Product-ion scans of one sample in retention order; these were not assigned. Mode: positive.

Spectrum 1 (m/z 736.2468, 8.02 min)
MZ: 215.1502; rel_int: 24,
MZ: 375.2393; rel_int: 24,
MZ: 430.7646; rel_int: 25,
MZ: 453.2980; rel_int: 23,
MZ: 460.3101; rel_int: 35,
MZ: 461.3012; rel_int: 35,
MZ: 461.9721; rel_int: 24,
MZ: 475.8279; rel_int: 28,
MZ: 540.3563; rel_int: 33,
MZ: 604.4339; rel_int: 23,
MZ: 621.4056; rel_int: 31,
MZ: 665.4462; rel_int: 25,
MZ: 687.8391; rel_int: 24,
MZ: 699.4769; rel_int: 24,
MZ: 721.7546; rel_int: 37,
MZ: 724.4803; rel_int: 25,
MZ: 724.6748; rel_int: 35,
MZ: 732.2426; rel_int: 26,
MZ: 732.7045; rel_int: 45,
MZ: 732.8893; rel_int: 82,
MZ: 733.0791; rel_int: 74,
MZ: 733.3063; rel_int: 133,
MZ: 733.4893; rel_int: 171,
MZ: 733.6805; rel_int: 82,
MZ: 733.8943; rel_int: 24,
MZ: 734.2951; rel_int: 27,
MZ: 734.4686; rel_int: 27,
MZ: 736.2468; rel_int: 999

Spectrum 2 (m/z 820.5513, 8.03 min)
MZ: 475.2929; rel_int: 27,
MZ: 584.3761; rel_int: 28,
MZ: 607.4299; rel_int: 22,
MZ: 635.4194; rel_int: 33,
MZ: 665.4443; rel_int: 24,
MZ: 678.4468; rel_int: 34,
MZ: 679.4398; rel_int: 31,
MZ: 679.9431; rel_int: 23,
MZ: 709.4681; rel_int: 23,
MZ: 728.9894; rel_int: 23,
MZ: 782.4924; rel_int: 26,
MZ: 784.0175; rel_int: 34,
MZ: 784.5346; rel_int: 30,
MZ: 791.5331; rel_int: 30,
MZ: 803.1234; rel_int: 34,
MZ: 812.1352; rel_int: 27,
MZ: 812.3374; rel_int: 24,
MZ: 816.0430; rel_int: 28,
MZ: 816.2955; rel_int: 54,
MZ: 816.8036; rel_int: 50,
MZ: 817.0562; rel_int: 32,
MZ: 817.3372; rel_int: 39,
MZ: 817.5532; rel_int: 68,
MZ: 817.7607; rel_int: 44,
MZ: 817.9668; rel_int: 26,
MZ: 818.3794; rel_int: 31,
MZ: 819.0355; rel_int: 28,
MZ: 820.5500; rel_int: 999

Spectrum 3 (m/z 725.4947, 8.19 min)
MZ: 252.1726; rel_int: 41,
MZ: 337.7270; rel_int: 40,
MZ: 368.2054; rel_int: 33,
MZ: 375.2440; rel_int: 47,
MZ: 401.9401; rel_int: 38,
MZ: 425.9788; rel_int: 32,
MZ: 447.3057; rel_int: 37,
MZ: 475.3059; rel_int: 85,
MZ: 505.3239; rel_int: 32,
MZ: 511.3293; rel_int: 39,
MZ: 569.3567; rel_int: 38,
MZ: 607.3942; rel_int: 33,
MZ: 652.4236; rel_int: 61,
MZ: 656.4344; rel_int: 42,
MZ: 666.4374; rel_int: 32,
MZ: 685.4393; rel_int: 124,
MZ: 686.4473; rel_int: 141,
MZ: 710.4525; rel_int: 30,
MZ: 710.6710; rel_int: 45,
MZ: 713.3146; rel_int: 35,
MZ: 713.4848; rel_int: 32,
MZ: 721.5922; rel_int: 26,
MZ: 721.9733; rel_int: 36,
MZ: 722.4742; rel_int: 34,
MZ: 722.6833; rel_int: 61,
MZ: 722.8958; rel_int: 32,
MZ: 723.5064; rel_int: 35,
MZ: 725.4943; rel_int: 999

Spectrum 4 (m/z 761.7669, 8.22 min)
MZ: 253.1504; rel_int: 19,
MZ: 371.2434; rel_int: 18,
MZ: 417.7733; rel_int: 23,
MZ: 446.2926; rel_int: 26,
MZ: 447.2927; rel_int: 18,
MZ: 453.2839; rel_int: 19,
MZ: 461.2983; rel_int: 23,
MZ: 526.3444; rel_int: 19,
MZ: 533.3503; rel_int: 20,
MZ: 569.3749; rel_int: 18,
MZ: 592.3815; rel_int: 20,
MZ: 607.3944; rel_int: 19,
MZ: 651.4462; rel_int: 17,
MZ: 699.7094; rel_int: 21,
MZ: 715.4558; rel_int: 23,
MZ: 721.4720; rel_int: 18,
MZ: 725.4993; rel_int: 22,
MZ: 745.1107; rel_int: 39,
MZ: 745.5046; rel_int: 22,
MZ: 748.5118; rel_int: 27,
MZ: 748.6862; rel_int: 31,
MZ: 751.5013; rel_int: 20,
MZ: 753.3429; rel_int: 21,
MZ: 753.5110; rel_int: 32,
MZ: 758.0081; rel_int: 23,
MZ: 758.3428; rel_int: 26,
MZ: 758.5120; rel_int: 36,
MZ: 761.7628; rel_int: 999

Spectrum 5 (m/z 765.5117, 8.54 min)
MZ: 195.0080; rel_int: 21,
MZ: 483.3257; rel_int: 28,
MZ: 495.8197; rel_int: 19,
MZ: 526.3475; rel_int: 19,
MZ: 562.3608; rel_int: 22,
MZ: 577.3737; rel_int: 23,
MZ: 628.9047; rel_int: 19,
MZ: 654.9199; rel_int: 19,
MZ: 657.7906; rel_int: 22,
MZ: 664.4413; rel_int: 22,
MZ: 686.5735; rel_int: 21,
MZ: 704.4570; rel_int: 22,
MZ: 707.4882; rel_int: 21,
MZ: 750.4900; rel_int: 26,
MZ: 751.0090; rel_int: 51,
MZ: 751.6936; rel_int: 41,
MZ: 752.3613; rel_int: 19,
MZ: 753.7244; rel_int: 34,
MZ: 756.9249; rel_int: 29,
MZ: 761.5111; rel_int: 29,
MZ: 761.7728; rel_int: 58,
MZ: 761.9590; rel_int: 34,
MZ: 762.1264; rel_int: 77,
MZ: 762.3128; rel_int: 150,
MZ: 762.5256; rel_int: 113,
MZ: 762.7220; rel_int: 95,
MZ: 763.4962; rel_int: 19,
MZ: 765.5206; rel_int: 999

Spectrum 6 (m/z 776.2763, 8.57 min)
MZ: 229.1516; rel_int: 21,
MZ: 389.2549; rel_int: 26,
MZ: 447.2842; rel_int: 23,
MZ: 533.3593; rel_int: 32,
MZ: 563.3738; rel_int: 20,
MZ: 621.4144; rel_int: 28,
MZ: 709.4810; rel_int: 20,
MZ: 723.4745; rel_int: 24,
MZ: 739.4944; rel_int: 21,
MZ: 762.3151; rel_int: 51,
MZ: 762.9099; rel_int: 21,
MZ: 765.1250; rel_int: 21,
MZ: 765.3365; rel_int: 21,
MZ: 765.5166; rel_int: 64,
MZ: 765.6909; rel_int: 29,
MZ: 765.9386; rel_int: 24,
MZ: 767.5052; rel_int: 21,
MZ: 771.9368; rel_int: 21,
MZ: 772.6854; rel_int: 32,
MZ: 773.1940; rel_int: 22,
MZ: 773.5103; rel_int: 36,
MZ: 773.7262; rel_int: 57,
MZ: 773.9305; rel_int: 113,
MZ: 774.1226; rel_int: 203,
MZ: 774.3204; rel_int: 256,
MZ: 774.5217; rel_int: 147,
MZ: 774.7284; rel_int: 132,
MZ: 776.2785; rel_int: 999

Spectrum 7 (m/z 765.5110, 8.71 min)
MZ: 410.2592; rel_int: 20,
MZ: 504.3326; rel_int: 25,
MZ: 620.3934; rel_int: 18,
MZ: 665.4411; rel_int: 31,
MZ: 728.4968; rel_int: 27,
MZ: 729.2277; rel_int: 21,
MZ: 738.5049; rel_int: 20,
MZ: 742.5044; rel_int: 17,
MZ: 747.7235; rel_int: 21,
MZ: 751.4926; rel_int: 23,
MZ: 752.9784; rel_int: 19,
MZ: 753.3107; rel_int: 16,
MZ: 753.4990; rel_int: 24,
MZ: 753.6968; rel_int: 23,
MZ: 754.1105; rel_int: 32,
MZ: 761.7592; rel_int: 23,
MZ: 761.9153; rel_int: 26,
MZ: 762.1163; rel_int: 41,
MZ: 762.3063; rel_int: 88,
MZ: 762.5187; rel_int: 64,
MZ: 762.7097; rel_int: 74,
MZ: 762.9186; rel_int: 77,
MZ: 763.0916; rel_int: 35,
MZ: 763.3146; rel_int: 43,
MZ: 763.5065; rel_int: 62,
MZ: 763.6763; rel_int: 46,
MZ: 763.9434; rel_int: 18,
MZ: 765.5140; rel_int: 999

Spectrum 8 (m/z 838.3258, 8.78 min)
MZ: 584.9060; rel_int: 29,
MZ: 628.4280; rel_int: 27,
MZ: 765.5214; rel_int: 41,
MZ: 790.7783; rel_int: 26,
MZ: 801.8184; rel_int: 26,
MZ: 802.0439; rel_int: 44,
MZ: 803.1199; rel_int: 27,
MZ: 812.1466; rel_int: 48,
MZ: 812.5334; rel_int: 29,
MZ: 820.9512; rel_int: 33,
MZ: 821.5452; rel_int: 36,
MZ: 822.7496; rel_int: 30,
MZ: 823.5569; rel_int: 27,
MZ: 823.7684; rel_int: 82,
MZ: 823.9582; rel_int: 38,
MZ: 826.1660; rel_int: 39,
MZ: 826.5480; rel_int: 58,
MZ: 832.9417; rel_int: 43,
MZ: 834.5458; rel_int: 31,
MZ: 834.7756; rel_int: 36,
MZ: 834.9682; rel_int: 104,
MZ: 835.1672; rel_int: 107,
MZ: 835.3566; rel_int: 133,
MZ: 835.5692; rel_int: 74,
MZ: 835.7714; rel_int: 108,
MZ: 835.9712; rel_int: 60,
MZ: 836.1716; rel_int: 55,
MZ: 838.3193; rel_int: 999

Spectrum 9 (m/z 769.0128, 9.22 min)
MZ: 510.3212; rel_int: 27,
MZ: 539.3300; rel_int: 29,
MZ: 540.3445; rel_int: 34,
MZ: 563.3845; rel_int: 28,
MZ: 707.4711; rel_int: 32,
MZ: 714.4623; rel_int: 40,
MZ: 729.4805; rel_int: 42,
MZ: 738.6841; rel_int: 28,
MZ: 738.9094; rel_int: 28,
MZ: 744.6723; rel_int: 28,
MZ: 745.6813; rel_int: 29,
MZ: 753.8960; rel_int: 42,
MZ: 754.2806; rel_int: 31,
MZ: 754.4862; rel_int: 67,
MZ: 756.1426; rel_int: 36,
MZ: 756.3068; rel_int: 57,
MZ: 756.4948; rel_int: 45,
MZ: 756.7001; rel_int: 44,
MZ: 757.3036; rel_int: 40,
MZ: 765.0908; rel_int: 37,
MZ: 765.3132; rel_int: 92,
MZ: 765.5094; rel_int: 85,
MZ: 765.7028; rel_int: 124,
MZ: 766.1061; rel_int: 95,
MZ: 766.3133; rel_int: 64,
MZ: 766.5154; rel_int: 37,
MZ: 767.4897; rel_int: 69,
MZ: 769.0131; rel_int: 999

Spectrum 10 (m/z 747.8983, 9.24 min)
MZ: 194.9960; rel_int: 88,
MZ: 409.2743; rel_int: 97,
MZ: 569.8705; rel_int: 99,
MZ: 642.4088; rel_int: 88,
MZ: 664.4478; rel_int: 129,
MZ: 717.7198; rel_int: 79,
MZ: 732.2569; rel_int: 109,
MZ: 732.9750; rel_int: 77,
MZ: 733.5091; rel_int: 75,
MZ: 733.6614; rel_int: 79,
MZ: 733.8228; rel_int: 75,
MZ: 736.7213; rel_int: 111,
MZ: 739.1307; rel_int: 81,
MZ: 743.4952; rel_int: 131,
MZ: 743.7472; rel_int: 86,
MZ: 743.9929; rel_int: 95,
MZ: 744.2955; rel_int: 107,
MZ: 744.4948; rel_int: 188,
MZ: 744.7014; rel_int: 168,
MZ: 744.9086; rel_int: 213,
MZ: 745.0878; rel_int: 585,
MZ: 745.2924; rel_int: 453,
MZ: 745.4928; rel_int: 879,
MZ: 745.6922; rel_int: 510,
MZ: 745.8869; rel_int: 845,
MZ: 746.0980; rel_int: 337,
MZ: 746.3190; rel_int: 238,
MZ: 747.9017; rel_int: 999

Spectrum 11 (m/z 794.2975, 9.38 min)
MZ: 242.2823; rel_int: 26,
MZ: 511.3658; rel_int: 22,
MZ: 591.3826; rel_int: 26,
MZ: 614.4138; rel_int: 24,
MZ: 643.7596; rel_int: 23,
MZ: 665.4553; rel_int: 29,
MZ: 671.9631; rel_int: 23,
MZ: 757.7675; rel_int: 24,
MZ: 758.0125; rel_int: 34,
MZ: 758.2619; rel_int: 35,
MZ: 768.3218; rel_int: 61,
MZ: 776.9225; rel_int: 42,
MZ: 777.1321; rel_int: 52,
MZ: 777.3281; rel_int: 44,
MZ: 777.7452; rel_int: 31,
MZ: 777.9217; rel_int: 24,
MZ: 779.7390; rel_int: 25,
MZ: 780.0382; rel_int: 44,
MZ: 780.5469; rel_int: 25,
MZ: 783.1200; rel_int: 26,
MZ: 783.3405; rel_int: 29,
MZ: 791.0336; rel_int: 48,
MZ: 791.1326; rel_int: 43,
MZ: 791.3154; rel_int: 38,
MZ: 791.7316; rel_int: 58,
MZ: 791.9480; rel_int: 43,
MZ: 792.5309; rel_int: 98,
MZ: 794.2954; rel_int: 999

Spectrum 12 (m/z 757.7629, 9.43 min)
MZ: 290.1935; rel_int: 31,
MZ: 497.8053; rel_int: 32,
MZ: 569.3892; rel_int: 32,
MZ: 606.4096; rel_int: 37,
MZ: 611.4108; rel_int: 32,
MZ: 621.4194; rel_int: 52,
MZ: 687.6550; rel_int: 29,
MZ: 707.6702; rel_int: 35,
MZ: 721.4869; rel_int: 34,
MZ: 727.6699; rel_int: 32,
MZ: 734.4870; rel_int: 32,
MZ: 743.2703; rel_int: 35,
MZ: 743.4834; rel_int: 34,
MZ: 744.4839; rel_int: 44,
MZ: 744.9242; rel_int: 41,
MZ: 745.0762; rel_int: 52,
MZ: 745.2853; rel_int: 35,
MZ: 745.7009; rel_int: 53,
MZ: 746.3390; rel_int: 47,
MZ: 748.8060; rel_int: 31,
MZ: 753.4873; rel_int: 47,
MZ: 753.8790; rel_int: 33,
MZ: 754.2809; rel_int: 78,
MZ: 754.4949; rel_int: 58,
MZ: 754.9394; rel_int: 33,
MZ: 755.3035; rel_int: 31,
MZ: 756.1526; rel_int: 34,
MZ: 757.7568; rel_int: 999

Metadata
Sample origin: Streptomyces sp. QL37
Mass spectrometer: microTOF LC
Preparation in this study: Culture extracts diluted 1:10 and analysed by microTOF LC-MS; media controls diluted 1:10 or 1:100.
Sample: medium: minimal medium (MM); genotype: knockout of lugOIV
Project: Streptomyces species QL37 standards
Accession: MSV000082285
